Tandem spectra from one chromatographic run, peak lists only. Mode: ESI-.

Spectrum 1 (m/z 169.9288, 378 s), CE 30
169.928: 2; 167.931: 3; 153.092: 3; 127.113: 3; 125.097: 11; 111.082: 2; 89.024: 2; 84.951: 74; 82.954: 72; 61.988: 100

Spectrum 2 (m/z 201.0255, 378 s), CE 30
201.025: 20; 199.170: 3; 174.992: 5; 159.015: 3; 157.035: 7; 59.014: 100

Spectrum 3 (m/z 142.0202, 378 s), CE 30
60.017: 3; 59.014: 100

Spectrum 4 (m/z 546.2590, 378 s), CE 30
154.947: 2; 141.017: 3; 61.988: 100; 59.014: 4

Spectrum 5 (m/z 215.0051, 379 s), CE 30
215.009: 3; 174.992: 55; 154.947: 13; 59.014: 100

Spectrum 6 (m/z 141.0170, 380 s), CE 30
60.017: 3; 59.014: 100

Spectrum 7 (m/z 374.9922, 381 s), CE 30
374.993: 4; 314.873: 6; 292.891: 4; 274.881: 5; 226.986: 3; 218.006: 8; 217.003: 100; 174.992: 21; 82.954: 2; 61.988: 14; 59.014: 34

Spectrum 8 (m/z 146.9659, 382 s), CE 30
61.988: 100

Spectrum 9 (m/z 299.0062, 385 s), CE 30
297.243: 3; 297.153: 3; 218.006: 7; 217.003: 100; 174.992: 23; 59.014: 53

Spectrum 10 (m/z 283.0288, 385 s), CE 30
281.249: 49; 217.003: 6; 203.023: 5; 202.987: 16; 202.027: 19; 201.025: 100; 200.945: 5; 174.992: 5; 157.036: 6; 91.916: 3; 59.014: 55

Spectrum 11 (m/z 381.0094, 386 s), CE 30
297.153: 2; 284.268: 2; 283.264: 10; 218.007: 7; 217.003: 100; 174.992: 11; 61.988: 34; 59.014: 18

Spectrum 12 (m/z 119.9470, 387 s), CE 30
119.947: 3; 118.041: 3; 93.035: 6; 61.988: 100; 59.014: 28

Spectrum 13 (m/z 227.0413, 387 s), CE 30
167.020: 3; 60.017: 3; 59.014: 100

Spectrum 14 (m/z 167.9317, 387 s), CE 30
167.932: 4; 150.989: 2; 149.010: 4; 125.097: 6; 94.981: 2; 84.951: 10; 82.954: 100; 76.970: 5; 61.988: 72

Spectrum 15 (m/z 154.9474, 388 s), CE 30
154.947: 32; 60.017: 2; 59.014: 100

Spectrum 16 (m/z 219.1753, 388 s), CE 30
219.175: 78; 217.003: 21; 178.985: 6; 175.996: 11; 174.992: 37; 132.982: 2; 61.988: 6; 61.018: 3; 60.017: 11; 59.014: 100

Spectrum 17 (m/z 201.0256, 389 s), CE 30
201.025: 20; 199.170: 3; 174.992: 5; 160.977: 2; 159.015: 5; 157.036: 9; 60.017: 3; 59.014: 100

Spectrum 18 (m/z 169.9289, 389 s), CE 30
169.929: 2; 167.932: 3; 153.092: 3; 127.113: 3; 125.097: 12; 111.081: 2; 84.951: 77; 82.954: 78; 61.988: 100

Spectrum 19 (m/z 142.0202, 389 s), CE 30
60.017: 3; 59.014: 100

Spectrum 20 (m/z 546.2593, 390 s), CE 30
141.017: 3; 82.954: 3; 61.988: 100; 59.014: 4

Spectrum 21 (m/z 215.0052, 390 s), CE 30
174.992: 54; 154.947: 13; 132.981: 3; 59.014: 100

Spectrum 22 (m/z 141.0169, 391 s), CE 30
60.017: 3; 59.014: 100

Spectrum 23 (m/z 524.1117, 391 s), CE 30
463.115: 4; 462.116: 2; 374.064: 3; 373.064: 9; 372.066: 8; 371.065: 3; 217.003: 3; 89.043: 8; 61.988: 100; 59.014: 3

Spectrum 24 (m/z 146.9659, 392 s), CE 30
61.988: 100

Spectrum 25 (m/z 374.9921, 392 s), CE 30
374.992: 4; 314.874: 7; 292.892: 4; 274.881: 4; 226.986: 3; 218.006: 7; 217.003: 100; 174.992: 19; 82.954: 3; 61.988: 14; 59.014: 33

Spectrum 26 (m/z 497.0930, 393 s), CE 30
418.859: 5; 371.062: 5; 354.867: 7; 236.992: 5; 172.990: 4; 171.984: 8; 164.039: 4; 109.033: 3; 89.024: 4; 82.954: 4; 72.910: 3; 61.988: 100; 59.014: 35

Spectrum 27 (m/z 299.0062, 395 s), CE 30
297.280: 3; 297.244: 3; 297.153: 3; 218.006: 7; 217.003: 100; 174.992: 22; 59.014: 52

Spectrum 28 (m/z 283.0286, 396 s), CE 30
281.249: 46; 217.003: 6; 203.024: 5; 202.988: 14; 202.027: 19; 201.025: 100; 200.945: 5; 174.992: 5; 157.035: 3; 59.014: 51

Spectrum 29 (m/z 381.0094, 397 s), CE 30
297.154: 3; 284.267: 3; 283.265: 11; 218.006: 6; 217.003: 100; 174.992: 9; 61.988: 37; 59.014: 18

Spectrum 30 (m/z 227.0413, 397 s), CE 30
167.020: 4; 60.017: 3; 59.014: 100

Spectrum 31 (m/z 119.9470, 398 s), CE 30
119.947: 3; 93.035: 5; 61.988: 100; 59.014: 25

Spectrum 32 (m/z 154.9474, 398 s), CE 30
154.947: 34; 94.981: 2; 60.017: 3; 59.014: 100

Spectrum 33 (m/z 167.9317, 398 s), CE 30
167.932: 3; 153.007: 2; 150.989: 2; 149.009: 6; 125.097: 6; 94.981: 2; 84.951: 10; 82.954: 100; 76.970: 5; 61.988: 77

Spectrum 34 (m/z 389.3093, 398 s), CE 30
330.893: 3; 288.883: 2; 61.988: 2; 60.017: 2; 59.014: 100

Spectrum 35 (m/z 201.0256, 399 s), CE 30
201.025: 19; 199.170: 4; 174.992: 5; 159.015: 4; 157.035: 8; 59.014: 100

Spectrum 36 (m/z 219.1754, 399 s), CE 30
219.175: 88; 217.003: 19; 178.985: 5; 176.997: 2; 175.996: 10; 174.992: 36; 132.982: 2; 61.988: 5; 61.018: 3; 60.017: 10; 59.014: 100

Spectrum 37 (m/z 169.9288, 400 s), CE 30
169.928: 3; 167.932: 2; 153.092: 3; 127.112: 3; 125.097: 12; 89.024: 2; 84.951: 74; 82.954: 74; 61.988: 100

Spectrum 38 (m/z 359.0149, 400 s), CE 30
304.964: 6; 276.942: 2; 269.034: 2; 232.924: 14; 226.986: 3; 218.007: 6; 217.003: 100; 216.981: 2; 202.987: 14; 202.028: 4; 201.025: 24; 194.941: 3; 194.927: 2; 176.930: 4; 174.992: 17; 160.976: 2; 112.986: 5; 87.045: 2; 87.009: 3; 68.996: 2; 61.988: 17; 59.014: 52

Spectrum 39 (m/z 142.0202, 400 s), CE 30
60.017: 3; 59.014: 100

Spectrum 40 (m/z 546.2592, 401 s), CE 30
154.947: 3; 141.017: 3; 61.988: 100; 59.014: 5

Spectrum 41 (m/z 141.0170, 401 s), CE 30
60.017: 3; 59.014: 100

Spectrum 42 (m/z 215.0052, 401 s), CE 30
174.992: 53; 154.947: 11; 132.982: 2; 59.014: 100

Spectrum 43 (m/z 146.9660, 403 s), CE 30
61.988: 100

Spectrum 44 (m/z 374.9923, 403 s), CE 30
374.993: 3; 332.883: 2; 314.874: 9; 292.890: 4; 274.881: 6; 226.986: 4; 218.006: 7; 217.003: 100; 174.992: 17; 61.988: 13; 59.014: 31

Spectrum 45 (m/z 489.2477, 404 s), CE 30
430.850: 3; 91.918: 2; 84.951: 9; 82.954: 100; 80.917: 2; 61.988: 8; 59.014: 6

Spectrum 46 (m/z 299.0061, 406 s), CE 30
297.243: 3; 297.153: 3; 218.006: 8; 217.003: 100; 174.992: 24; 59.014: 53

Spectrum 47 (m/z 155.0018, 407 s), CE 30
60.017: 3; 59.014: 100

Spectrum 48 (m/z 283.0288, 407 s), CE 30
281.249: 44; 217.003: 7; 203.024: 5; 202.987: 10; 202.027: 17; 201.025: 100; 200.944: 4; 174.993: 4; 157.036: 6; 59.014: 45

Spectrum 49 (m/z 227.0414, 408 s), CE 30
167.020: 4; 59.014: 100

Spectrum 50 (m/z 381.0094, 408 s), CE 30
297.153: 2; 284.268: 3; 283.265: 10; 218.007: 6; 217.003: 100; 174.992: 12; 61.988: 42; 59.014: 18

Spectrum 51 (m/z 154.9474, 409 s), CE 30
154.947: 33; 60.017: 2; 59.014: 100

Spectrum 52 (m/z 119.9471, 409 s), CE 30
119.947: 3; 118.041: 2; 93.035: 6; 61.988: 100; 59.014: 22

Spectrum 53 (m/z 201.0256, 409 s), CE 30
201.026: 18; 199.170: 4; 174.992: 5; 160.977: 2; 159.015: 4; 157.036: 8; 125.097: 2; 60.017: 2; 59.014: 100

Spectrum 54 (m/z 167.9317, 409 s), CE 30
167.932: 3; 153.007: 2; 150.989: 2; 149.010: 5; 125.097: 6; 84.951: 10; 82.954: 100; 76.970: 6; 61.988: 76

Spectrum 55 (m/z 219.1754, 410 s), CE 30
219.175: 88; 217.003: 21; 178.985: 6; 175.996: 10; 174.992: 36; 61.988: 5; 61.018: 2; 60.017: 11; 59.014: 100

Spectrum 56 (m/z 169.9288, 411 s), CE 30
169.929: 2; 167.932: 3; 153.092: 3; 127.076: 2; 125.097: 10; 111.082: 3; 84.951: 75; 82.954: 75; 61.988: 100

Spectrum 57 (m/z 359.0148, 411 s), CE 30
359.014: 4; 304.965: 7; 276.936: 3; 232.924: 12; 218.006: 6; 217.024: 4; 217.003: 100; 202.987: 14; 202.027: 4; 201.025: 19; 194.955: 3; 194.941: 4; 194.926: 4; 192.959: 2; 176.930: 5; 174.992: 20; 112.986: 3; 104.905: 2; 87.045: 2; 87.009: 3; 61.988: 17; 59.014: 54

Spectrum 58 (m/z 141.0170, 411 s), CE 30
60.017: 2; 59.014: 100

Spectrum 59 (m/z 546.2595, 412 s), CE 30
141.017: 3; 61.988: 100; 59.014: 4

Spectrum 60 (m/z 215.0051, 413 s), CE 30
215.009: 3; 196.994: 2; 174.992: 55; 154.947: 14; 132.982: 3; 59.014: 100

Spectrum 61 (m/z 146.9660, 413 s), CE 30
61.988: 100

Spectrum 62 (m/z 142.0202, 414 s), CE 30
60.017: 3; 59.014: 100

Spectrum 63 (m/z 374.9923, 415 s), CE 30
374.992: 3; 332.884: 2; 314.874: 9; 292.891: 5; 274.881: 6; 226.987: 4; 218.007: 7; 217.003: 100; 174.992: 18; 82.954: 3; 61.988: 19; 59.014: 34

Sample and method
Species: Homo sapiens
Mass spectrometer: Thermo Q Exactive Orbitrap
Study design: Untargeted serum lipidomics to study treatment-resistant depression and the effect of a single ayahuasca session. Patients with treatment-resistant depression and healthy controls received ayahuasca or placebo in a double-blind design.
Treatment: ayahuasca
Material: blood serum
Clinical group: healthy control
Sample: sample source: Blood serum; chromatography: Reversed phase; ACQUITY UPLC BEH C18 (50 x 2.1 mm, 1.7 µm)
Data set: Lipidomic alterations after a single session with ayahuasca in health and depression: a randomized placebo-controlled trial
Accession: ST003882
